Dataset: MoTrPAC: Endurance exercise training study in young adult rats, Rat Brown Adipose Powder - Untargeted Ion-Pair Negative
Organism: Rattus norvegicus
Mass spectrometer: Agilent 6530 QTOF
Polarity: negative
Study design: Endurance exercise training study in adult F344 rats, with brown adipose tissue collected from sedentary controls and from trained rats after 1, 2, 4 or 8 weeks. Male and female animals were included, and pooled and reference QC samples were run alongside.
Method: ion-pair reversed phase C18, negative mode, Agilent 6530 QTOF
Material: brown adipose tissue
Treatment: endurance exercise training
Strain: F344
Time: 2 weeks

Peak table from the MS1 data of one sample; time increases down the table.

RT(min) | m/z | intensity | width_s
11.31 | 1097.631 | 4.8e3 | 6
11.31 | 561.541 | 3.9e3 | 7
11.31 | 1129.092 | 2.9e3 | 7
11.31 | 1108.622 | 2.6e3 | 6
11.31 | 207.012 | 2.4e3 | 5
11.31 | 162.998 | 2.2e3 | 4
11.32 | 1093.658 | 1.0e4 | 5
11.32 | 1159.101 | 7.7e3 | 7
11.32 | 546.075 | 5.8e3 | 6
11.32 | 1104.146 | 5.0e3 | 5
11.32 | 1115.637 | 3.2e3 | 6
11.32 | 563.044 | 2.3e3 | 5
11.34 | 1131.101 | 2.8e3 | 7
11.34 | 618.204 | 2.6e3 | 6
11.36 | 940.620 | 5.4e3 | 6
11.36 | 1014.149 | 4.8e3 | 7
11.36 | 951.613 | 3.3e3 | 5
11.39 | 1182.631 | 7.0e3 | 4
11.39 | 852.140 | 5.6e3 | 6
11.39 | 1183.135 | 4.9e3 | 5
11.39 | 382.550 | 4.7e3 | 5
11.39 | 1171.641 | 4.5e3 | 4
11.39 | 999.316 | 4.4e3 | 7
11.39 | 1193.623 | 3.7e3 | 5
11.39 | 867.043 | 3.0e3 | 6
11.39 | 814.087 | 2.7e3 | 6
11.39 | 799.082 | 2.3e3 | 6
11.41 | 889.027 | 2.7e3 | 6
11.41 | 886.058 | 2.2e3 | 7
11.44 | 1064.998 | 6.4e3 | 8
11.44 | 1149.975 | 4.8e3 | 5
11.46 | 415.210 | 2.6e3 | 5
11.47 | 399.321 | 6.3e3 | 7
11.47 | 402.296 | 6.2e3 | 8
11.49 | 1022.035 | 6.1e3 | 6
11.49 | 339.301 | 3.5e3 | 9
11.49 | 549.169 | 2.7e3 | 6
11.49 | 1041.330 | 2.1e3 | 6
11.50 | 852.089 | 9.6e3 | 5
11.50 | 915.076 | 9.1e3 | 6
11.50 | 937.058 | 8.6e3 | 6
11.50 | 1107.013 | 4.5e3 | 6
11.50 | 1191.989 | 3.3e3 | 7
11.52 | 1055.347 | 4.5e3 | 5
11.52 | 432.181 | 3.0e3 | 6
11.54 | 369.240 | 3.0e3 | 6
11.59 | 818.013 | 5.0e3 | 8
11.59 | 866.158 | 3.5e3 | 7
11.62 | 784.150 | 3.5e3 | 6
11.65 | 1122.188 | 9.8e3 | 7
11.65 | 1144.170 | 4.6e3 | 6
11.65 | 343.259 | 3.4e3 | 7
11.67 | 477.183 | 7.3e3 | 6
11.67 | 1166.151 | 2.1e3 | 8
11.69 | 168.990 | 7.6e3 | 6
11.74 | 784.150 | 4.8e3 | 6
11.74 | 357.313 | 3.4e3 | 9
11.74 | 225.927 | 3.2e3 | 14
11.79 | 201.023 | 1.1e4 | 4
11.79 | 316.921 | 7.0e3 | 40
11.79 | 756.182 | 2.5e3 | 6
11.80 | 485.335 | 2.5e3 | 9
11.84 | 725.118 | 6.8e3 | 8
11.84 | 822.134 | 3.1e3 | 6
11.85 | 259.002 | 2.9e3 | 13
11.92 | 244.986 | 5.2e3 | 10
11.94 | 486.876 | 8.9e3 | 35
11.95 | 1166.698 | 2.9e3 | 24
11.95 | 276.992 | 2.7e3 | 9
11.97 | 826.787 | 6.3e3 | 30
11.97 | 343.261 | 5.7e3 | 9
11.97 | 509.191 | 2.2e3 | 8
11.99 | 911.765 | 5.0e3 | 30
11.99 | 180.990 | 3.4e3 | 10
11.99 | 621.896 | 2.3e3 | 41
12.00 | 571.854 | 8.3e3 | 34
12.02 | 1081.720 | 4.1e3 | 27
12.02 | 357.312 | 3.7e3 | 7
12.04 | 656.832 | 8.0e3 | 32
12.04 | 401.899 | 7.5e3 | 36
12.04 | 741.809 | 7.1e3 | 31
12.04 | 996.743 | 4.9e3 | 25
12.10 | 141.017 | 4.6e3 | 7
12.10 | 143.992 | 3.6e3 | 7
12.10 | 990.725 | 3.4e3 | 6
12.10 | 1075.705 | 3.2e3 | 5
12.10 | 305.023 | 2.5e3 | 8
12.12 | 432.272 | 6.8e3 | 7
12.12 | 820.770 | 4.4e3 | 9
12.12 | 465.988 | 3.8e3 | 12
12.14 | 381.011 | 7.0e3 | 12
12.14 | 383.984 | 4.8e3 | 11
12.14 | 463.017 | 3.7e3 | 17
12.14 | 905.750 | 3.4e3 | 9
12.14 | 545.018 | 2.3e3 | 12
12.15 | 299.007 | 7.7e3 | 12
12.15 | 219.978 | 7.7e3 | 13
12.15 | 222.953 | 5.2e3 | 13
12.15 | 456.997 | 4.0e3 | 8
12.15 | 644.091 | 2.1e3 | 20
12.17 | 858.131 | 5.3e3 | 6
12.17 | 374.995 | 4.3e3 | 8
12.17 | 377.967 | 4.1e3 | 8
12.17 | 644.797 | 3.7e3 | 11
12.17 | 301.981 | 3.4e3 | 13
12.17 | 814.753 | 3.2e3 | 16
12.17 | 386.959 | 2.1e3 | 11
12.19 | 559.820 | 4.3e3 | 7
12.20 | 729.775 | 3.3e3 | 15
12.20 | 984.707 | 2.7e3 | 17
12.20 | 474.843 | 2.1e3 | 15
12.20 | 243.900 | 2.1e3 | 19
12.22 | 395.882 | 7.2e3 | 21
12.24 | 310.905 | 6.2e3 | 18
12.25 | 389.241 | 5.8e3 | 7
12.27 | 565.838 | 5.2e3 | 23
12.27 | 480.860 | 4.7e3 | 23
12.27 | 735.792 | 4.5e3 | 47
12.29 | 650.815 | 5.6e3 | 25
12.29 | 899.730 | 2.6e3 | 15
12.29 | 427.355 | 2.3e3 | 6
12.30 | 430.329 | 3.4e3 | 6
12.30 | 386.231 | 2.2e3 | 6
12.35 | 210.151 | 7.6e3 | 5
12.35 | 905.747 | 3.8e3 | 45
12.35 | 276.995 | 2.6e3 | 14
12.37 | 311.123 | 2.6e3 | 6
12.39 | 408.057 | 4.9e3 | 6
12.39 | 343.261 | 2.5e3 | 7
12.40 | 1075.703 | 2.7e3 | 15
12.40 | 249.033 | 2.1e3 | 6
12.44 | 499.012 | 3.0e3 | 9
12.45 | 1009.103 | 2.5e3 | 7
12.45 | 833.132 | 2.3e3 | 6
12.47 | 414.261 | 9.9e3 | 6
12.47 | 850.165 | 9.2e3 | 7
12.47 | 924.126 | 3.8e3 | 6
12.47 | 918.110 | 2.7e3 | 5
12.47 | 748.154 | 2.2e3 | 6
12.49 | 872.148 | 2.9e3 | 6
12.49 | 1094.081 | 2.4e3 | 7
12.49 | 839.149 | 2.2e3 | 7
12.50 | 489.026 | 2.2e3 | 12
12.50 | 1003.087 | 2.1e3 | 7
12.52 | 505.028 | 2.2e3 | 7
12.54 | 387.023 | 3.1e3 | 51
12.54 | 473.024 | 2.2e3 | 16
12.55 | 431.026 | 2.5e3 | 25
12.55 | 493.017 | 2.4e3 | 18
12.55 | 503.024 | 2.4e3 | 5
12.55 | 589.030 | 2.4e3 | 17
12.57 | 507.026 | 2.5e3 | 11
12.57 | 501.021 | 2.4e3 | 17
12.57 | 1160.678 | 2.4e3 | 53
12.59 | 463.019 | 3.0e3 | 14
12.59 | 294.984 | 2.9e3 | 4
12.59 | 565.022 | 2.7e3 | 7
12.60 | 455.018 | 2.9e3 | 5
12.60 | 541.028 | 2.7e3 | 17
12.60 | 567.026 | 2.4e3 | 23
12.60 | 363.008 | 2.2e3 | 8
12.62 | 569.035 | 2.6e3 | 6
12.62 | 445.024 | 2.3e3 | 5
12.62 | 659.031 | 2.1e3 | 11
12.64 | 593.025 | 2.8e3 | 15
12.64 | 449.014 | 2.1e3 | 20
12.65 | 512.269 | 8.2e3 | 6
12.65 | 514.284 | 5.2e3 | 5
12.65 | 491.030 | 2.7e3 | 5
12.65 | 597.246 | 2.3e3 | 6
12.65 | 645.036 | 2.3e3 | 8
12.65 | 629.040 | 2.1e3 | 14
12.67 | 545.028 | 5.7e3 | 56
12.67 | 454.051 | 4.0e3 | 3
12.67 | 484.375 | 2.6e3 | 6
12.69 | 611.039 | 2.8e3 | 19
12.69 | 639.041 | 2.4e3 | 7
12.72 | 573.029 | 3.9e3 | 17
12.72 | 543.026 | 3.2e3 | 14
12.72 | 587.037 | 2.5e3 | 28
12.74 | 391.004 | 2.9e3 | 22
12.74 | 647.039 | 2.2e3 | 20
12.75 | 461.024 | 2.6e3 | 12
12.75 | 651.038 | 2.3e3 | 25
12.75 | 471.015 | 2.3e3 | 11
12.77 | 473.018 | 2.9e3 | 14
12.77 | 489.020 | 2.6e3 | 9
12.77 | 383.010 | 2.3e3 | 25
12.77 | 329.192 | 2.2e3 | 6
12.79 | 535.029 | 3.3e3 | 15
12.79 | 605.037 | 3.3e3 | 20
12.79 | 507.030 | 2.8e3 | 14
12.79 | 431.017 | 2.1e3 | 8
12.79 | 381.014 | 2.1e3 | 8
12.80 | 437.021 | 3.5e3 | 25
12.80 | 553.032 | 3.1e3 | 15
12.80 | 131.945 | 3.1e3 | 110
12.80 | 433.018 | 2.6e3 | 5
12.82 | 527.031 | 4.5e3 | 35
12.82 | 575.028 | 4.2e3 | 21
